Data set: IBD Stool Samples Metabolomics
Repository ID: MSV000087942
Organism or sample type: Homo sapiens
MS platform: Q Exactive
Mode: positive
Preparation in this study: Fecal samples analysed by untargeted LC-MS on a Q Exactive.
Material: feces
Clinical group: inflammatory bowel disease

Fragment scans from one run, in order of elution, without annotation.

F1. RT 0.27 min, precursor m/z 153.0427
productMz = [80.0497, 108.0445, 136.0397, 137.0430, 153.0422]
abundance = [2, 11, 100, 2, 3]

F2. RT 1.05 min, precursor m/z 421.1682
productMz = [52.0282, 69.8890, 76.9897, 111.0446, 112.0508, 215.8904, 395.9621, 421.1683]
abundance = [5, 7, 6, 7, 13, 7, 8, 100]

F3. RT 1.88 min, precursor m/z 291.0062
productMz = [131.9744, 134.0604, 167.9747, 177.9951, 181.9902, 195.9697, 196.0063, 205.9903, 206.9935, 208.0285, 224.0007, 225.0043, 226.0386, 267.9904, 268.9940, 270.0279, 286.0005, 291.0066]
abundance = [9, 9, 8, 6, 5, 6, 24, 38, 5, 6, 100, 11, 5, 93, 11, 8, 9, 5]

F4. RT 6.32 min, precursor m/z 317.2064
productMz = [57.0704, 81.0702, 86.9819, 90.9767, 97.0649, 99.0441, 101.0599, 113.0600, 123.0807, 174.1056, 205.0019, 218.9204, 317.2067]
abundance = [6, 5, 5, 7, 13, 8, 11, 5, 14, 6, 6, 7, 100]

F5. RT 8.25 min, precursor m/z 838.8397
productMz = [56.9114, 77.0104, 90.9767, 91.8881, 144.1520, 158.9642, 226.9517, 294.9398, 362.9270, 430.9125, 451.2328, 522.8937, 604.0574]
abundance = [2, 2, 27, 8, 2, 43, 100, 4, 13, 5, 2, 3, 2]
